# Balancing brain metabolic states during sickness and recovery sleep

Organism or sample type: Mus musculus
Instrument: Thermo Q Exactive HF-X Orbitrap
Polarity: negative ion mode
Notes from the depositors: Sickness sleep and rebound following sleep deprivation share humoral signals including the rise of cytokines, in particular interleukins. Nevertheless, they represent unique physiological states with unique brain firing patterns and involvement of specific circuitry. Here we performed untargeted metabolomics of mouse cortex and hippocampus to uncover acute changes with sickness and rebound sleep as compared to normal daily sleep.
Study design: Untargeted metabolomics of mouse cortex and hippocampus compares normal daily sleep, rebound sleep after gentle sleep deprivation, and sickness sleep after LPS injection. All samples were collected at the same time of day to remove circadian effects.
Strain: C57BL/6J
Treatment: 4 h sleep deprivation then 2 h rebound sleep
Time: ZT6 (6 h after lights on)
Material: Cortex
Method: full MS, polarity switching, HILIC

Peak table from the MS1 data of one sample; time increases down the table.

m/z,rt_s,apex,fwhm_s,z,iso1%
93.0345,1214,3.6e6,21,-,-
143.1076,1214,3.2e6,14,-,-
121.0294,1215,4.1e6,5,-,-
101.0607,1218,4.5e6,15,-,-
157.1233,1218,4.2e6,58,-,-
138.0195,1218,3.6e6,15,-,-
73.0294,1218,2.0e6,37,-,-
171.1390,1218,1.5e6,44,-,-
166.9936,1218,1.0e6,9,-,-
128.0352,1222,3.8e6,12,-,-
143.1076,1222,3.1e6,13,-,-
174.0406,1222,2.5e6,33,-,-
93.0345,1224,3.7e6,5,-,-
129.0920,1225,2.6e6,36,-,-
151.0399,1225,6.7e5,84,-,-
101.0607,1226,4.5e6,7,-,-
91.0220,1227,4.6e6,10,-,-
121.0294,1227,4.2e6,21,-,-
138.0195,1227,3.5e6,21,-,-
73.0294,1227,2.1e6,21,-,-
283.2641,1227,1.9e6,73,-,-
96.9695,1227,1.6e6,27,-,-
166.9936,1227,1.1e6,8,-,-
93.0345,1232,3.5e6,10,-,-
87.0451,1235,3.4e6,17,-,-
128.0352,1235,3.3e6,8,-,-
143.1076,1235,3.1e6,8,-,-
255.2329,1235,2.6e6,36,-,-
129.0920,1235,2.4e6,8,-,-
93.0345,1237,3.5e6,7,-,-
219.1753,1242,2.7e6,9,-,-
84.0090,1242,1.1e6,14,-,-
109.0406,1245,6.0e5,15,-,-
93.0345,1247,3.6e6,9,-,-
87.0451,1247,3.3e6,9,-,-
91.0220,1248,4.5e6,9,-,-
121.0294,1248,4.0e6,16,-,-
138.0195,1248,3.4e6,9,-,-
143.1076,1248,3.2e6,9,-,-
255.2329,1248,2.8e6,9,-,-
129.0920,1248,2.5e6,10,-,-
237.1244,1248,1.8e6,86,-,-
85.0294,1248,6.1e5,82,-,-
91.0220,1253,4.6e6,5,-,-
101.0607,1253,4.3e6,7,-,-
93.0345,1254,3.6e6,10,-,-
129.0920,1254,2.5e6,30,-,-
91.0220,1255,4.6e6,28,-,-
157.1232,1255,4.2e6,51,-,-
138.0195,1255,3.5e6,30,-,-
87.0451,1255,3.4e6,21,-,-
73.0294,1255,2.1e6,35,-,-
85.0294,1257,6.5e5,15,1,5
106.0409,1259,2.7e6,5,1,8
115.0400,1260,9.1e5,144,-,-
121.0294,1261,3.9e6,6,-,-
166.9935,1261,1.3e6,7,1,4
91.0300,1261,5.4e5,7,-,-
132.0566,1261,5.3e5,5,-,-
107.0362,1261,4.9e5,6,-,-
120.0566,1261,3.0e5,6,-,-
145.0518,1261,2.9e5,8,-,-
166.9936,1264,1.2e6,6,-,-
93.0345,1267,3.2e6,7,-,-
84.0090,1268,9.4e5,5,-,-
121.0294,1269,3.8e6,7,-,-
85.0294,1269,7.0e5,7,-,-
101.0607,1270,4.3e6,29,-,-
143.1076,1270,3.1e6,12,-,-
96.9695,1270,1.6e6,18,-,-
109.0406,1271,1.8e6,5,-,-
107.0362,1271,1.7e6,5,-,-
83.0250,1271,9.9e5,10,-,-
132.0566,1271,9.7e5,5,-,-
121.0518,1271,8.2e5,5,-,-
148.0515,1271,8.0e5,5,-,-
136.0515,1271,7.8e5,3,-,-
145.0519,1271,7.3e5,6,-,-
91.0300,1271,6.7e5,6,-,-
82.0410,1271,6.6e5,7,-,-
122.0358,1271,6.5e5,5,-,-
134.0359,1271,6.2e5,5,-,-
120.0566,1271,5.4e5,5,-,-
124.0515,1271,5.3e5,7,-,-
150.0671,1271,4.8e5,5,-,-
131.0362,1271,4.7e5,8,-,-
152.0352,1271,4.6e5,13,-,-
133.0519,1271,4.5e5,5,-,-
175.0624,1271,4.2e5,6,-,-
110.0359,1271,4.1e5,7,-,-
177.0781,1271,3.7e5,7,-,-
157.0519,1271,3.5e5,9,-,-
147.0675,1271,3.5e5,6,-,-
134.0723,1271,3.0e5,7,-,-
186.0784,1271,2.9e5,8,-,-
149.0467,1271,2.9e5,6,-,-
166.9936,1273,1.2e6,17,-,-
84.0090,1273,1.1e6,18,-,-
85.0294,1275,7.0e5,7,-,-
101.0607,1280,4.0e6,7,-,-
